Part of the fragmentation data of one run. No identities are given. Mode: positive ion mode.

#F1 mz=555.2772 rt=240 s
#1 [136.0419,100]
#2 [265.1559,18]
#3 [137.0469,12]
#4 [180.1001,11]
#5 [221.1281,10]
#6 [116.0749,8]
#7 [511.2516,8]
#8 [120.0812,8]
#9 [249.1241,8]
#10 [555.2781,7]
#11 [266.1590,6]
#12 [86.1007,5]
#13 [215.1407,4]
#14 [198.0942,4]

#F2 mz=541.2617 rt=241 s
#1 [251.1384,100]
#2 [541.2648,47]
#3 [166.0504,28]
#4 [180.1042,27]
#5 [120.0480,26]
#6 [114.0610,14]
#7 [144.1033,14]
#8 [182.0921,14]
#9 [86.1021,14]
#10 [233.1296,13]
#11 [273.1266,12]
#12 [188.0662,11]
#13 [279.1373,11]
#14 [131.0873,10]

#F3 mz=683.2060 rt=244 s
#1 [353.0978,100]
#2 [333.1762,20]
#3 [354.1046,18]
#4 [334.1829,8]
#5 [387.0742,6]
#6 [180.1033,6]
#7 [295.0949,5]
#8 [341.1495,4]
#9 [649.1579,4]
#10 [355.1663,4]
#11 [371.2393,4]
#12 [296.1027,3]
#13 [486.2206,3]
#14 [355.1042,3]

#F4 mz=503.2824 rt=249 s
#1 [213.1597,100]
#2 [169.1350,32]
#3 [120.0847,26]
#4 [116.0744,23]
#5 [241.1543,22]
#6 [263.1378,20]
#7 [112.1160,16]
#8 [214.1633,13]
#9 [197.1283,7]
#10 [126.1309,6]
#11 [170.1395,5]
#12 [100.0800,3]

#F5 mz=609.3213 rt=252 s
#1 [466.2323,100]
#2 [467.2346,61]
#3 [468.2448,57]
#4 [344.1696,46]
#5 [206.1162,41]
#6 [359.1591,38]
#7 [360.1653,26]
#8 [440.2524,25]
#9 [263.1400,22]
#10 [120.0856,22]
#11 [299.1498,20]
#12 [277.1913,20]
#13 [343.1699,17]
#14 [317.1665,17]

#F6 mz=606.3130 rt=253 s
#1 [206.1183,100]
#2 [277.1902,56]
#3 [440.2534,50]
#4 [458.2633,39]
#5 [441.2534,19]
#6 [207.1218,13]
#7 [278.1924,11]
#8 [359.1552,9]
#9 [236.1283,9]
#10 [459.2645,9]
#11 [606.3162,8]
#12 [299.1414,6]
#13 [263.1393,6]
#14 [466.2307,6]

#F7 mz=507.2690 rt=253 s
#1 [382.2581,100]
#2 [507.2751,85]
#3 [221.1567,52]
#4 [203.1437,46]
#5 [126.0246,38]
#6 [180.1027,30]
#7 [213.1607,28]
#8 [381.2669,25]
#9 [121.0874,22]
#10 [185.1358,21]
#11 [244.1054,20]
#12 [383.2647,18]
#13 [144.1050,16]
#14 [181.1074,15]

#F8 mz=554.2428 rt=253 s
#1 [554.2421,100]
#2 [233.1634,30]
#3 [120.0826,19]
#4 [536.2352,16]
#5 [518.2233,10]
#6 [148.0083,10]
#7 [180.1045,8]
#8 [295.1582,7]
#9 [537.2353,6]
#10 [116.0725,6]
#11 [149.0960,6]
#12 [199.1838,5]
#13 [161.0632,5]
#14 [169.1288,5]

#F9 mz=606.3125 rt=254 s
#1 [206.1186,100]
#2 [277.1904,58]
#3 [440.2524,55]
#4 [458.2618,41]
#5 [441.2513,25]
#6 [207.1219,15]
#7 [278.1938,12]
#8 [459.2672,12]
#9 [236.1272,10]
#10 [293.1833,8]
#11 [442.2607,8]
#12 [359.1594,7]
#13 [222.1093,6]
#14 [299.1438,5]

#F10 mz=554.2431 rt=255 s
#1 [554.2448,100]
#2 [180.1055,32]
#3 [536.2342,21]
#4 [518.2189,20]
#5 [86.1009,12]
#6 [206.1199,12]
#7 [120.0848,10]
#8 [552.3107,10]
#9 [181.0547,10]
#10 [193.0469,9]
#11 [136.0789,9]
#12 [175.1206,9]
#13 [551.2849,8]
#14 [183.1579,8]

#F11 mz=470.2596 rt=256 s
#1 [345.1786,100]
#2 [470.2602,35]
#3 [344.1709,26]
#4 [285.1565,22]
#5 [346.1840,22]
#6 [180.1033,19]
#7 [166.0883,16]
#8 [110.0736,14]
#9 [156.0800,12]
#10 [315.1646,11]
#11 [111.0777,9]
#12 [178.0867,8]
#13 [286.1538,8]
#14 [327.1702,7]

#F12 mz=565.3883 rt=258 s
#1 [565.3916,100]
#2 [563.3501,44]
#3 [175.1189,39]
#4 [180.1042,36]
#5 [116.0745,21]
#6 [293.1344,15]
#7 [192.1022,13]
#8 [187.1450,12]
#9 [377.2259,12]
#10 [177.1294,11]
#11 [277.1551,11]
#12 [562.3037,10]
#13 [120.0846,10]
#14 [360.1263,9]

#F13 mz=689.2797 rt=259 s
#1 [180.1020,100]
#2 [303.1713,49]
#3 [399.1239,44]
#4 [468.2434,23]
#5 [469.2442,16]
#6 [400.1218,15]
#7 [301.1549,14]
#8 [343.1630,12]
#9 [312.1885,12]
#10 [470.2462,11]
#11 [673.4039,11]
#12 [554.2468,10]
#13 [229.1552,10]
#14 [102.0635,10]

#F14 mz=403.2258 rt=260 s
#1 [331.2067,100]
#2 [403.2267,47]
#3 [332.2126,13]
#4 [145.1061,9]
#5 [131.0814,8]
#6 [84.0855,8]
#7 [130.0757,7]
#8 [171.1161,6]
#9 [147.1213,6]
#10 [180.1084,6]
#11 [107.0940,6]
#12 [333.2229,5]
#13 [191.0667,5]
#14 [314.0752,5]

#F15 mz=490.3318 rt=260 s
#1 [120.0853,100]
#2 [202.0863,40]
#3 [180.1035,32]
#4 [410.2527,30]
#5 [184.0960,21]
#6 [116.0733,20]
#7 [490.3381,19]
#8 [144.1060,18]
#9 [351.1855,18]
#10 [123.0430,16]
#11 [249.1530,15]
#12 [168.1011,14]
#13 [293.2099,12]
#14 [121.1066,12]

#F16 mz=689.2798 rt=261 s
#1 [180.1040,100]
#2 [399.1204,33]
#3 [303.1741,32]
#4 [468.2462,31]
#5 [469.2506,22]
#6 [301.1499,20]
#7 [343.1635,19]
#8 [429.1637,13]
#9 [257.1565,12]
#10 [177.0581,12]
#11 [444.2083,11]
#12 [283.1409,11]
#13 [86.1039,10]
#14 [344.1618,10]

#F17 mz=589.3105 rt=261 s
#1 [344.1719,100]
#2 [343.1645,66]
#3 [468.2442,57]
#4 [467.2408,36]
#5 [345.1693,28]
#6 [180.1042,21]
#7 [263.1430,13]
#8 [137.0638,12]
#9 [120.0843,11]
#10 [469.2486,9]
#11 [220.1351,8]
#12 [283.1638,8]
#13 [116.0728,7]
#14 [285.1237,7]

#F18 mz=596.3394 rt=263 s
#1 [227.1185,100]
#2 [468.2443,97]
#3 [345.1806,82]
#4 [322.1902,68]
#5 [470.2576,58]
#6 [469.2517,58]
#7 [593.3271,54]
#8 [594.3364,38]
#9 [350.1853,33]
#10 [346.1820,32]
#11 [368.1968,31]
#12 [344.1695,29]
#13 [340.1984,28]
#14 [463.2756,22]

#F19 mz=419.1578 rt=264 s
#1 [419.1600,100]
#2 [289.0970,14]
#3 [133.1040,11]
#4 [131.0882,10]
#5 [345.0859,9]
#6 [105.0737,8]
#7 [290.0999,8]
#8 [203.1500,7]
#9 [182.1166,7]
#10 [149.0966,7]
#11 [401.1455,7]
#12 [171.1208,6]
#13 [295.1443,6]
#14 [121.1013,6]

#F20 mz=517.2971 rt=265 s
#1 [227.1745,100]
#2 [116.0757,34]
#3 [255.1717,29]
#4 [263.1374,27]
#5 [120.0840,24]
#6 [211.1447,24]
#7 [183.1504,22]
#8 [515.2824,22]
#9 [126.1307,16]
#10 [180.1061,14]
#11 [228.1760,13]
#12 [169.1330,13]
#13 [318.1761,12]
#14 [208.0577,11]

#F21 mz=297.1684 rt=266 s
#1 [285.1589,100]
#2 [164.0726,38]
#3 [124.0784,34]
#4 [211.1239,30]
#5 [270.1372,27]
#6 [271.1441,25]
#7 [212.1315,23]
#8 [286.1633,23]
#9 [110.0644,22]
#10 [126.0947,22]
#11 [125.0852,21]
#12 [180.1013,21]
#13 [136.0777,21]
#14 [225.1404,19]

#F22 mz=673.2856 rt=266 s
#1 [383.1263,100]
#2 [180.1042,96]
#3 [303.1685,68]
#4 [384.1308,19]
#5 [343.1633,16]
#6 [304.1723,15]
#7 [468.2513,13]
#8 [263.1363,12]
#9 [344.1747,12]
#10 [469.2505,9]
#11 [147.1160,7]
#12 [267.1666,7]
#13 [229.1502,7]
#14 [264.0540,7]

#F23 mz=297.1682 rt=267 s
#1 [285.1590,100]
#2 [124.0775,48]
#3 [164.0714,39]
#4 [110.0645,37]
#5 [286.1632,27]
#6 [126.0942,22]
#7 [211.1216,21]
#8 [283.1457,20]
#9 [271.1438,17]
#10 [225.1399,17]
#11 [180.1006,17]
#12 [136.0778,15]
#13 [212.1301,13]
#14 [125.0825,12]

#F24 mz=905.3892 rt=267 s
#1 [905.3950,100]
#2 [593.3346,8]
#3 [903.3801,4]
#4 [261.1598,4]
#5 [594.3408,3]
#6 [229.1566,3]
#7 [482.2299,2]
#8 [591.3111,2]
#9 [489.3035,2]
#10 [511.2920,2]
#11 [343.1642,2]
#12 [263.1366,2]
#13 [371.2589,2]
#14 [613.3036,2]

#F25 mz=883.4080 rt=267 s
#1 [617.2445,100]
#2 [618.2523,31]
#3 [323.0884,29]
#4 [439.1884,22]
#5 [589.2506,16]
#6 [315.1298,9]
#7 [493.1942,9]
#8 [619.2512,8]
#9 [267.1724,8]
#10 [440.1825,7]
#11 [590.2578,6]
#12 [615.2341,6]
#13 [494.1946,5]
#14 [593.3293,5]

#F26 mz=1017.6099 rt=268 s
#1 [593.3323,100]
#2 [594.3351,38]
#3 [591.3188,24]
#4 [592.3241,14]
#5 [595.3398,9]
#6 [343.1648,3]
#7 [596.3395,3]
#8 [469.2564,3]
#9 [534.2492,3]
#10 [569.3320,3]
#11 [686.3188,3]

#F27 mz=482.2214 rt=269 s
#1 [482.2229,100]
#2 [398.2031,73]
#3 [385.1721,64]
#4 [301.1511,41]
#5 [238.1072,35]
#6 [339.1646,27]
#7 [192.1000,20]
#8 [386.1773,18]
#9 [180.1031,17]
#10 [302.1540,16]
#11 [188.0682,14]
#12 [399.2047,14]
#13 [138.0547,14]
#14 [110.0754,13]

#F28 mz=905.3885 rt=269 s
#1 [905.3926,100]
#2 [903.3781,19]
#3 [593.3342,17]
#4 [482.2216,15]
#5 [305.1807,14]
#6 [574.2358,13]
#7 [180.1039,13]
#8 [579.2680,9]
#9 [213.1128,9]
#10 [578.1659,9]
#11 [468.2443,8]
#12 [186.0990,8]
#13 [449.1650,8]
#14 [230.1177,8]

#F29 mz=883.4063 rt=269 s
#1 [617.2486,100]
#2 [618.2501,41]
#3 [323.0880,34]
#4 [439.1841,27]
#5 [180.1051,20]
#6 [493.1963,19]
#7 [615.2272,17]
#8 [315.1382,15]
#9 [440.1877,15]
#10 [353.0964,14]
#11 [883.4171,13]
#12 [298.1083,12]
#13 [589.2558,11]
#14 [619.2618,11]

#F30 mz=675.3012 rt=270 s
#1 [383.1242,100]
#2 [180.1024,91]
#3 [384.1284,26]
#4 [470.2631,20]
#5 [181.1067,10]
#6 [303.1663,7]
#7 [385.1204,7]
#8 [305.1854,4]

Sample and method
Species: Mus musculus
Instrument: maXis 4G
Study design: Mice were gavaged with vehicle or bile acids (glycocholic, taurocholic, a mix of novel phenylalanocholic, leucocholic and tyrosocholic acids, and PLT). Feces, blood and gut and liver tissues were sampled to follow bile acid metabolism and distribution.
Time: time point 1
Material: feces
Treatment: taurocholic acid gavage
Extract: methanol-water (7:3)
Project: Bile acids gavage experiment
